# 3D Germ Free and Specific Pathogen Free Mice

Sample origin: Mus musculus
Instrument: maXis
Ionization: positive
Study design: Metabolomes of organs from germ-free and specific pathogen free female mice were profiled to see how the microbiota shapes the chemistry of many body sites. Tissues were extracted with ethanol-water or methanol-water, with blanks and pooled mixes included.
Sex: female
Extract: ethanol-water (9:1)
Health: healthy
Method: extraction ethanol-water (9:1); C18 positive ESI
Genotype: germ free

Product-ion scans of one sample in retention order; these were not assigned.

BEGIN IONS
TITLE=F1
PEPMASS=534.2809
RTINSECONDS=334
86.1010 18
104.1091 24
111.0864 11
125.0004 23
172.9680 11
173.0255 13
173.1313 12
178.0768 12
184.0438 12
184.0761 100
185.9959 15
200.0335 11
202.1278 10
208.9414 12
209.0190 11
211.0614 12
213.1110 11
221.0858 17
245.0735 11
275.1415 11
275.2008 11
278.2198 13
302.1791 12
317.2838 12
346.0275 14
353.2269 14
362.2198 14
391.2044 11
409.2496 11
410.0865 12
416.8162 11
438.2947 13
460.0271 13
485.0701 11
499.2519 11
518.3306 30
END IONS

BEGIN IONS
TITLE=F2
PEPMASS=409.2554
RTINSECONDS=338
91.0712 8
93.0795 12
95.0516 8
105.0735 8
108.0528 9
120.0943 10
124.0450 7
132.1063 8
135.0814 7
143.0884 12
171.0126 8
171.1202 7
172.0775 9
183.1279 11
186.1394 11
193.0849 9
193.1053 7
194.0512 7
209.0906 10
215.1818 9
230.9436 8
231.0766 7
233.1116 8
252.0932 7
261.0238 11
285.1049 7
297.2131 8
299.1375 12
316.2045 9
331.2281 9
339.2166 8
349.1884 7
361.2666 9
365.2371 8
407.2391 22
409.2544 100
END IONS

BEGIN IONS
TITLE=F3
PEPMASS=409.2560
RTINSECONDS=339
95.0535 9
95.0904 14
105.0185 11
107.0550 9
121.0787 11
121.9837 9
125.0010 11
128.9926 10
133.0652 10
141.0533 9
141.1288 9
143.0884 9
144.0960 10
147.1012 11
153.0597 11
157.1093 14
161.1336 9
166.0889 11
173.0906 12
174.9892 10
175.1523 11
184.0786 9
216.9759 9
225.1443 10
245.0358 9
252.9682 8
253.0726 12
265.1151 10
271.2086 9
281.1315 8
291.0359 9
293.0980 9
299.1937 10
367.2151 11
407.2350 9
409.2543 100
END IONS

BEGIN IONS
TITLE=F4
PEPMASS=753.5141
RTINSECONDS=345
129.1129 5
129.9636 4
159.1222 4
184.0725 4
187.1098 5
194.0217 5
195.1447 5
203.1133 4
221.2316 5
223.8678 5
257.1154 4
277.2205 4
332.9468 4
363.2207 4
367.1180 5
367.2456 32
368.2481 6
375.2407 4
379.2289 4
383.1681 4
387.1590 4
407.2361 5
409.2569 100
409.7742 4
410.0317 4
410.2587 19
410.3256 4
410.9316 4
413.1957 4
423.2301 5
446.2600 6
463.2791 5
482.9335 4
527.1393 4
619.2239 4
735.0093 5
END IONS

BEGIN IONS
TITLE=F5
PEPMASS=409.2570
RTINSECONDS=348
62.0236 7
81.0393 6
91.0637 8
97.1091 6
105.0725 5
107.0943 6
117.0277 8
129.0898 5
131.0530 7
134.1085 6
145.0713 7
148.0042 5
148.9903 7
153.0746 8
164.9869 7
172.1298 7
197.1495 6
202.1335 6
211.1077 6
221.0770 5
222.9400 7
225.0313 7
225.0910 7
228.8914 5
235.0888 5
263.1416 5
269.1375 6
273.1011 7
276.2241 5
278.1038 10
278.2165 6
283.1567 6
337.2036 7
354.1055 6
391.2398 6
409.2583 100
END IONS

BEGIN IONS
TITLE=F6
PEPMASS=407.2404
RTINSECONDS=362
81.0732 13
90.9858 19
93.0718 13
105.0368 16
107.0890 11
109.1048 15
119.0922 14
121.1027 13
131.0073 10
131.0915 11
134.0668 12
136.9359 11
157.1093 15
158.1100 12
161.1285 12
177.1308 10
184.1055 11
193.1136 11
213.1890 11
225.1443 11
230.1468 12
237.1256 11
239.0876 16
243.0205 14
247.0999 11
247.9975 11
254.1488 14
269.1346 30
275.0784 14
295.1331 11
321.8745 10
333.2049 12
337.2205 13
389.2365 17
405.2336 14
407.2391 100
END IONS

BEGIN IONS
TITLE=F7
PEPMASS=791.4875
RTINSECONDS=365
133.0883 7
139.0843 8
140.0706 9
212.9194 7
239.1289 7
272.1556 7
300.9018 7
306.8653 8
333.1449 8
335.2198 11
345.2365 8
353.8397 7
354.0192 7
385.1989 7
391.2481 11
405.2111 11
405.2580 7
407.2423 100
408.2444 26
409.2450 10
411.2611 7
426.2557 7
430.1346 7
446.2707 8
450.2309 7
468.7956 7
477.1911 7
483.0756 7
506.1821 7
559.3190 7
593.1100 8
599.2332 8
634.1946 7
680.1934 8
734.9953 7
788.5898 8
END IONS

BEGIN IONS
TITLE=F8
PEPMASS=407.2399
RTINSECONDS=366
85.0712 14
91.0560 21
93.0469 17
97.9984 17
100.0793 16
105.0756 16
121.1016 14
134.1037 13
137.0663 12
143.0885 12
147.1132 12
153.1138 16
170.0574 14
170.9607 13
171.0855 13
175.0602 13
185.0914 12
197.0449 14
200.1065 15
207.0234 11
215.0390 14
226.9176 13
233.1632 15
237.1472 14
239.0550 15
247.1438 12
251.1064 14
252.0807 15
269.1893 13
271.0875 20
296.8774 12
301.1672 13
306.1447 14
315.1626 14
389.2407 12
407.2394 100
END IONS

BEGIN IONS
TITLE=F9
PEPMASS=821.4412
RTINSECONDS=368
110.0753 7
184.0840 7
228.1097 7
241.0907 6
263.1185 7
269.1403 7
297.0382 7
302.1371 6
323.1238 8
330.1374 11
331.1592 7
381.2229 7
385.2232 7
406.2199 9
406.2506 6
407.2421 46
408.2421 13
409.2578 10
411.2540 7
413.2317 6
415.2411 8
425.2503 7
435.7218 8
437.1917 100
438.1967 45
439.2011 10
442.7874 11
453.1623 9
453.1761 6
455.2467 7
467.0450 6
541.2637 8
560.6732 7
564.9645 7
653.8215 7
685.6262 6
END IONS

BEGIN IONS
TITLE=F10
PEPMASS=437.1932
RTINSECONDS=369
79.0617 10
91.0579 8
123.0838 8
133.0675 8
135.0837 7
184.0756 11
185.0508 8
191.0007 7
193.1262 10
194.0234 6
197.0783 7
199.1515 5
203.1066 6
213.1256 6
231.0131 5
245.1167 7
255.1004 7
269.1305 9
271.1267 6
273.1006 6
283.0310 5
286.8495 5
292.9108 6
302.2167 6
303.1156 13
321.1367 7
338.1703 6
339.2165 5
343.1084 7
370.1884 7
371.0916 7
385.1609 6
391.1724 6
409.2571 7
416.1827 7
437.1917 100
END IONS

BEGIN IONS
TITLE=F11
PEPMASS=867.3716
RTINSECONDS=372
120.0814 3
129.1034 4
133.0678 3
149.1044 4
184.0734 4
185.0836 3
190.0271 3
201.1541 3
202.0855 3
238.8771 3
293.1189 3
363.1416 3
367.2511 4
375.1739 3
390.2301 3
397.1916 3
407.2425 4
437.1943 14
437.2281 6
438.1859 5
439.1944 4
449.2475 3
453.1668 100
453.3241 3
454.1692 29
454.2938 3
455.1663 21
455.2412 4
456.1716 3
457.2553 13
482.1808 4
557.1404 4
600.2901 4
653.3096 3
816.1745 4
833.2543 3
END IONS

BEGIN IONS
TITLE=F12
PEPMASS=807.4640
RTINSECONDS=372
184.0762 6
193.1333 9
195.0052 6
209.1081 6
221.1125 6
235.1254 6
274.1237 5
289.1980 6
325.9894 6
343.1569 6
357.2068 6
365.2414 5
373.1936 6
375.2509 5
378.2758 8
387.2359 6
389.2267 10
391.2422 9
393.1768 5
393.2141 6
393.2651 15
397.1879 6
407.2465 9
416.2180 10
418.2298 7
419.1898 6
420.1997 7
437.1932 100
438.1933 40
439.2122 13
439.2734 6
453.1755 9
524.3116 7
552.2900 7
555.1246 5
746.3676 6
END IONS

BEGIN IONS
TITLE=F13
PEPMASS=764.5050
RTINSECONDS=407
105.1305 6
124.9410 5
125.1010 5
163.1433 5
169.0841 6
184.0764 38
185.0767 9
243.1383 5
245.9327 5
313.2753 22
321.1652 5
362.0982 5
385.2037 5
387.0630 5
389.2267 14
390.2254 7
391.2436 100
392.2451 31
393.2482 17
394.2610 6
395.1824 5
395.2831 9
396.3000 7
396.8185 5
416.8561 5
454.2881 17
462.3102 5
469.2816 5
473.7750 5
484.8724 5
510.2551 5
570.3542 5
577.1536 5
585.3101 5
731.8561 5
761.4847 5
END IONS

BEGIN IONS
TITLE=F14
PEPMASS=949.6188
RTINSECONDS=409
104.1160 13
105.1161 7
146.9829 5
159.0811 6
184.0744 18
185.0884 5
303.1259 5
326.1033 5
351.2488 4
363.1236 4
382.1002 5
391.2427 9
417.6597 5
467.2637 5
478.3366 7
481.9262 8
489.9730 4
496.0180 6
496.3372 100
497.3417 24
498.3392 5
502.3200 5
518.3208 42
519.3233 12
520.3167 9
565.6447 6
577.3249 5
578.2826 5
614.3375 5
638.2797 7
641.3418 5
714.4772 5
763.4874 5
800.5229 5
932.5553 5
946.4764 8
END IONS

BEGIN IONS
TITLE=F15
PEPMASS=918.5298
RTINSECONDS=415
184.0757 100
186.2370 7
197.0783 7
204.0396 7
236.2510 9
282.1155 9
291.1885 10
313.2624 7
329.1800 9
371.0111 8
388.2137 8
401.0708 7
423.3219 7
434.2211 8
438.2857 7
462.3016 8
496.3449 7
504.1220 8
509.1914 8
519.3184 9
521.2654 7
525.2578 11
533.3524 8
599.3055 7
616.1575 7
618.3453 8
636.3785 8
778.5510 10
784.3746 7
861.5012 8
898.5165 13
899.5046 9
902.5399 10
915.6174 7
916.5110 18
918.5241 7
END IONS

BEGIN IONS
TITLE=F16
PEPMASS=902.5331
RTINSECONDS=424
84.8897 8
104.1135 6
125.0053 6
178.9474 6
183.0658 7
184.0751 100
185.0722 11
204.0849 7
209.0673 7
341.1046 7
393.2616 10
448.2836 6
451.2134 7
456.9359 6
464.1452 6
513.1144 6
518.7402 6
525.3303 6
531.2858 6
536.2343 5
543.2676 6
553.2233 6
588.2999 6
630.4396 6
654.2939 5
717.4507 5
761.5225 6
788.3930 5
848.5230 6
863.4911 8
883.4883 10
884.5172 11
885.5373 6
898.5059 8
900.5257 15
902.5286 24
END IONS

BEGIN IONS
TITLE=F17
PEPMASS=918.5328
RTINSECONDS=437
104.1107 8
124.0611 9
141.0917 7
163.9881 7
184.0771 100
184.1048 8
185.0761 10
252.1259 7
308.7392 7
373.1985 7
383.1757 8
385.2719 7
525.1965 8
526.7374 8
591.3881 8
602.3879 8
622.4083 7
623.3144 9
632.4135 8
633.1613 7
644.3998 9
698.3990 8
701.0387 7
703.4091 7
718.4321 8
739.7914 7
744.4395 8
794.4818 7
818.3533 12
869.5347 7
873.5017 7
898.5012 8
899.5096 11
900.5422 9
915.5117 9
918.5311 20
END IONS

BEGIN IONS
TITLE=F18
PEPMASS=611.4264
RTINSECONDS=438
86.0680 7
86.1003 11
125.0044 8
125.8584 7
162.0943 7
184.0764 100
185.0777 7
186.0802 10
200.1322 7
203.0731 7
224.1409 7
227.1996 7
248.2049 7
249.1547 8
253.2535 9
275.2078 8
309.1369 9
309.2278 8
317.2088 33
318.2106 16
319.2702 7
322.2892 8
341.2053 8
341.3044 9
342.3142 9
344.2886 7
349.2321 17
350.2426 7
355.3751 9
391.2757 8
411.2472 8
449.7806 9
460.8296 7
495.2499 7
608.3918 14
609.3902 15
END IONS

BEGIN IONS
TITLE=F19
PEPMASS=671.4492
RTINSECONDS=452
86.0991 4
104.8821 3
164.9330 5
173.9233 4
184.0741 17
185.0838 4
192.0819 4
298.1563 3
301.1430 4
309.2480 4
315.2332 4
330.1509 4
331.2261 4
332.0499 3
333.2589 3
335.2232 4
341.2038 3
341.3200 7
344.2187 4
345.0849 3
345.2023 7
345.2347 7
347.2191 100
347.3051 4
348.1677 4
348.2232 21
349.2279 6
358.2090 4
363.3022 3
373.2352 10
374.2229 4
375.2515 4
483.3307 4
487.3312 4
614.3653 3
615.4130 4
END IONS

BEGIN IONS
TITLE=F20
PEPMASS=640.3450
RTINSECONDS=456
81.0734 8
87.0499 10
95.0914 9
111.0467 14
115.0437 21
152.0657 9
184.0753 28
185.0919 9
185.1162 10
196.1368 11
243.2227 10
282.2933 9
292.2384 11
293.1294 8
313.9225 12
315.1924 17
315.2340 10
319.2232 12
319.2702 15
320.2258 13
326.3200 9
331.1458 9
341.2063 47
341.3052 27
342.2129 17
343.2213 15
345.2432 10
347.2218 60
350.3241 9
351.2417 9
356.1662 9
455.3326 100
455.3790 8
456.3417 31
482.3602 10
638.3961 10
END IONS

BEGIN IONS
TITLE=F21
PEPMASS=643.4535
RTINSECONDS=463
116.0790 7
120.0909 7
123.0839 7
177.0965 6
184.0791 29
186.9131 6
225.1086 5
228.7498 5
249.1635 5
275.1577 5
276.9345 6
293.2174 8
305.2458 6
317.2099 8
318.2127 6
319.2224 26
321.1930 5
321.2362 19
322.2610 7
323.2651 6
333.2470 6
342.2621 6
343.2202 10
345.2404 6
347.2186 100
348.2230 14
349.2748 8
359.2217 5
363.2075 6
460.3207 6
461.3363 6
478.3378 8
488.3278 5
507.3408 6
571.2710 6
581.3170 8
END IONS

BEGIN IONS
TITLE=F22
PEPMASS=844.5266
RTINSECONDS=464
86.1047 8
94.0756 7
96.0523 8
107.0921 9
184.0761 100
219.1040 8
252.1408 9
266.8854 7
295.1710 7
306.1345 7
311.2598 8
325.2681 7
331.1874 12
333.2030 7
339.2858 9
348.8322 7
353.2791 7
363.1357 7
410.1668 7
449.2698 7
464.4245 7
472.1414 7
478.3295 11
501.1634 7
531.3579 8
613.4868 7
633.4139 7
653.4056 7
660.4824 8
669.4623 8
698.4174 8
727.4432 8
824.5341 8
826.5020 9
828.5286 15
842.4713 7
END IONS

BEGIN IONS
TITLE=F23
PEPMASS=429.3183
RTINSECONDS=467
76.9291 5
86.0937 6
93.0758 6
99.0857 6
110.0789 7
117.0771 6
121.1055 7
125.0100 6
131.0849 7
152.0655 6
158.1102 5
165.1248 7
165.1580 5
177.1681 7
184.0792 16
185.0078 6
197.1342 6
210.1182 6
229.1200 5
258.1928 5
261.2393 7
291.2670 8
295.1609 6
303.1716 7
305.1963 7
327.0812 6
329.1119 5
344.3065 5
346.7971 6
357.1869 8
359.0753 7
369.1685 5
371.2606 7
391.1651 5
411.4200 6
429.3182 100
END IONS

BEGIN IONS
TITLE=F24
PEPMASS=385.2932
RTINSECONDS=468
79.0583 6
92.0622 5
98.0654 8
98.1126 7
109.1071 6
121.0526 6
123.0112 5
145.1097 5
158.1077 6
168.1499 4
185.0726 6
193.1221 6
202.0826 5
209.1339 5
213.0993 6
215.0217 5
221.0297 7
250.0714 6
258.1257 5
261.2296 4
264.2325 8
276.2736 6
277.2193 4
283.0381 6
288.2048 4
315.1911 7
324.2902 5
324.3240 6
325.3309 7
326.3374 4
333.2684 4
336.3308 6
339.1620 4
376.2216 6
383.3105 4
385.2913 100
END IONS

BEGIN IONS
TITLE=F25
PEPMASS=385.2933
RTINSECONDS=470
107.0861 13
109.1031 15
112.0775 15
117.0686 15
119.0903 10
123.1260 18
127.1169 11
131.0099 11
131.0486 11
153.8036 11
159.1242 11
163.1512 14
175.0369 14
176.9249 15
185.0539 16
200.1743 9
203.1127 11
211.0183 11
211.1107 16
214.2531 20
231.9905 10
243.1109 12
244.1224 10
261.9919 13
263.2062 15
273.1209 14
311.2793 10
316.3535 18
321.2479 14
324.3290 20
328.0708 16
329.2781 9
341.1641 9
380.1573 16
383.2078 12
385.2926 100
END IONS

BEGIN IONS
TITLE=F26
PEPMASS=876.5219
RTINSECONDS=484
142.9518 31
145.0692 9
151.0771 11
184.0752 100
186.0776 19
204.0346 12
261.2397 10
287.0221 10
311.2612 13
333.2327 9
362.2885 10
377.2641 15
378.2725 9
402.2695 13
421.2699 9
479.3527 9
502.3310 9
503.2269 9
511.3259 11
550.3556 9
555.2776 10
599.3094 11
605.6161 9
628.3575 9
632.3102 9
670.4266 11
695.4828 9
739.3956 11
817.4731 9
842.5018 11
857.5516 12
858.4260 9
863.5588 9
873.5742 17
874.4568 9
876.5234 23
END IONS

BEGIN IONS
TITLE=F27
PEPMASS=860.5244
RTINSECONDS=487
115.0834 6
133.0701 6
133.0999 6
145.1097 6
163.0751 6
175.0605 9
184.0756 100
262.8935 7
266.1393 6
317.7941 6
340.2944 6
371.3259 7
373.3204 6
377.2650 21
378.2686 13
379.2725 6
418.2177 6
434.1598 6
457.4813 6
478.3300 6
504.3290 9
509.3136 6
559.3041 7
603.2990 6
686.4769 6
721.4836 7
760.4664 6
824.4847 6
839.5408 6
840.5234 6
840.6233 6
841.5377 6
842.5483 10
856.5631 12
857.5858 7
860.5223 7
END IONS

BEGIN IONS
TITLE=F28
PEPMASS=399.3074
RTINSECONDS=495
93.0736 11
99.0478 8
123.0814 8
133.1117 12
135.0881 8
135.1251 13
145.1092 10
151.1472 13
159.0133 11
173.1400 11
178.1823 7
185.8815 11
199.1455 12
209.0930 10
214.0952 7
228.1904 9
232.9897 7
247.1527 10
262.9634 8
264.8945 12
266.1642 9
273.2250 13
285.1782 12
286.8322 8
296.2979 10
296.3290 7
311.2956 7
312.1169 8
321.2786 8
338.1258 8
341.1737 8
341.2252 7
341.2986 11
379.2997 10
397.1426 8
399.3059 100
END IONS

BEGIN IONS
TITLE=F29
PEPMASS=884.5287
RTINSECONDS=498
184.0754 100
184.1018 8
185.0788 7
198.8746 7
208.0979 8
215.0193 7
222.9018 7
238.1224 7
245.0802 8
341.3191 7
349.2341 9
391.0952 9
447.2929 7
466.1451 8
499.3035 9
508.3459 8
575.3472 7
581.4137 7
588.3700 8
628.1934 7
637.4268 9
646.4302 8
659.5394 7
695.5015 7
723.5045 11
739.4284 7
782.3578 7
791.4581 8
823.4954 7
833.4565 7
839.3952 7
866.6087 8
867.5382 9
868.5402 13
881.5089 13
882.5302 8
END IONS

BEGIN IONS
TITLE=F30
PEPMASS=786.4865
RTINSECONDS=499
109.1030 9
116.9030 10
155.0757 9
157.0398 8
179.1421 9
184.0748 100
205.1118 9
220.7993 11
227.2074 10
248.9003 11
256.2260 9
269.1916 9
281.2219 9
289.1912 11
295.1609 9
302.8188 10
313.2781 17
323.0709 9
331.2263 10
348.2535 13
354.9551 10
368.2810 9
399.1033 9
403.2919 9
415.1864 13
419.3199 9
435.3368 13
459.0769 9
461.2773 9
481.2601 9
585.2966 9
601.4399 9
605.5571 12
630.4711 13
645.4604 11
772.5405 9
END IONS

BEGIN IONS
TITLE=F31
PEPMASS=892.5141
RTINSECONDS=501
95.0885 14
125.0033 14
125.1056 16
127.0428 15
148.9369 15
184.0751 100
186.1151 16
267.1128 14
268.9091 14
288.1136 14
290.1518 14
331.2356 14
341.0792 15
341.2986 22
342.3232 21
345.1663 13
347.9009 14
396.2529 17
404.8900 14
435.3282 13
442.8088 16
449.3203 16
456.2317 16
485.1662 14
524.4432 14
536.2858 14
613.4227 14
689.4527 14
711.4003 14
723.5638 16
766.4138 14
833.6323 14
872.4811 14
888.5615 25
890.5247 14
892.5147 15
END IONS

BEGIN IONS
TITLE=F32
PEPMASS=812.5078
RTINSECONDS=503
98.9868 10
123.1259 12
131.0576 13
177.1311 13
184.0757 100
185.0727 21
199.1209 10
218.1226 13
253.1963 11
274.1566 11
293.1835 11
310.3189 10
315.2265 11
315.2583 10
335.2200 10
337.1809 11
365.2831 10
382.9138 12
403.3198 11
413.1839 11
433.2572 11
435.2870 11
436.2663 11
438.3031 13
449.2785 11
526.2705 10
627.3953 11
634.3002 10
635.0213 10
637.4722 10
669.4861 10
671.4851 10
774.4865 12
795.5049 16
796.5499 13
810.5151 11
END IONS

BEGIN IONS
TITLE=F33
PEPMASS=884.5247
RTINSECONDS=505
125.0056 15
137.0594 15
142.9497 14
165.0915 12
183.1308 11
184.0750 100
185.1078 12
186.0817 16
199.1293 15
239.0675 11
243.1758 13
261.0658 11
266.9894 14
281.7854 14
313.2637 11
314.2708 20
347.4303 12
349.1962 12
379.2003 12
407.2173 12
428.2774 11
516.1549 14
545.0588 13
548.3634 12
557.4498 11
578.3584 11
580.3105 15
588.2337 11
612.3748 18
648.3750 13
655.8674 16
818.5231 12
826.4967 11
848.4911 14
866.5215 13
884.5212 19
END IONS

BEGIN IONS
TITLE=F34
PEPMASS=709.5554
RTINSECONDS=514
76.9951 6
93.0793 7
154.1310 5
179.1042 6
184.0718 15
221.1118 6
235.1277 5
281.8680 5
291.0885 5
299.2620 5
305.2505 9
306.1198 7
306.2505 5
333.2426 9
349.2657 16
350.2086 6
350.2663 13
351.1768 5
351.2480 73
352.2500 36
353.2643 64
353.4276 5
354.2688 13
354.3047 5
355.2124 9
355.2609 5
369.1063 5
371.1178 5
373.2712 5
376.7696 6
377.2986 5
379.2826 100
380.2858 24
381.2827 6
444.2310 5
567.2719 5
END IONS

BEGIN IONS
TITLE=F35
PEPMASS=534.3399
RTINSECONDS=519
93.0260 7
121.0790 9
123.0423 9
124.0918 11
135.1210 8
139.0799 10
140.0740 8
147.0365 9
167.0899 9
178.0160 9
180.1573 10
184.0764 9
194.0960 8
217.1258 7
235.0830 7
237.1814 10
244.1442 11
245.2325 7
251.0566 8
255.1011 8
263.1258 9
263.2419 9
265.2517 8
278.1724 10
307.1007 16
329.2386 9
330.1517 13
363.1741 36
415.2152 7
419.2404 9
422.2134 27
424.2356 8
478.2663 14
497.2809 12
532.3060 10
534.3381 100
END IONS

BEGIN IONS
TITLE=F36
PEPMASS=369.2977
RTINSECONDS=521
93.0718 12
105.0776 6
108.0941 8
109.1028 17
119.0532 10
123.1213 8
130.1624 11
137.1314 11
151.1158 7
157.1044 12
161.9648 7
173.0880 8
179.1418 7
195.1152 10
198.1010 9
200.2386 7
207.1778 9
247.1750 9
249.1321 9
253.1959 10
254.0506 9
257.0726 9
261.1008 14
268.2617 10
270.1555 12
281.1548 9
298.1940 11
308.2350 6
311.2121 10
324.3338 9
325.3282 8
327.1311 12
335.2963 9
337.2169 8
367.2837 8
369.2982 100
END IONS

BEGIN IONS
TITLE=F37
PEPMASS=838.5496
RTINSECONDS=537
83.9402 10
86.1028 11
125.0072 13
135.0468 10
184.0766 100
185.0758 15
185.1158 14
194.1149 11
228.1099 12
280.8183 12
315.2755 10
376.8501 11
380.1760 11
385.2468 13
478.3509 11
505.3488 11
534.2390 11
551.3274 11
579.1577 11
601.3660 14
621.4835 10
630.4753 11
637.4774 11
640.5074 15
653.4696 12
668.4396 10
681.5231 10
695.4646 10
719.8282 10
777.4690 11
803.5303 14
818.5122 11
820.5414 14
836.4888 13
836.6089 12
838.5585 31
END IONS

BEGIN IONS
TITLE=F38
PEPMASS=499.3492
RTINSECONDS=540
111.0842 47
121.1038 36
140.0824 47
158.9636 36
162.9099 37
164.0791 46
170.9608 34
191.1001 48
193.1275 60
197.1147 36
206.1149 39
209.1108 39
236.1303 42
237.1320 41
244.0972 38
248.1575 38
252.1439 32
264.2001 32
271.1956 41
282.0490 42
292.3194 47
319.1737 39
323.1420 41
326.2978 39
335.2169 100
335.7222 38
336.2192 38
337.2719 41
355.2470 44
391.0430 41
397.3299 35
412.3228 34
429.2321 32
442.2735 40
451.2986 32
459.3534 32
END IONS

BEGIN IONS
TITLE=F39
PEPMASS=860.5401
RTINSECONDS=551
86.1009 12
151.1304 12
175.1153 15
184.0756 100
185.0780 37
201.0917 13
238.9227 15
245.0201 13
267.2684 12
288.1403 12
343.3152 14
361.2816 12
408.3085 12
425.3405 13
434.9420 13
438.3772 14
463.3321 13
475.3815 12
493.4010 13
501.3076 24
526.3197 13
533.2834 15
564.6479 18
578.3049 13
596.5546 20
675.4585 18
675.5216 13
677.4724 29
678.4713 35
679.4991 21
799.4370 20
801.4649 76
802.4625 18
803.4860 14
804.5638 13
860.5310 66
END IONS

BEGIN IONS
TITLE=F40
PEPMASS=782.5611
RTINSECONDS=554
86.1043 11
124.9658 9
146.9821 13
184.0747 100
185.0686 11
216.9413 13
224.0260 12
255.1360 12
262.0821 10
265.1708 10
265.2711 10
275.1517 13
310.3088 11
317.1816 12
319.1849 9
323.1355 10
357.1310 10
379.2666 9
391.2128 10
391.3314 10
395.3085 10
405.2988 9
406.3680 9
409.3065 9
418.3725 9
475.9422 9
559.3107 10
608.2947 9
613.4758 10
613.5321 15
637.5190 12
679.4120 9
692.1707 9
719.4520 10
728.4527 9
767.5438 10
END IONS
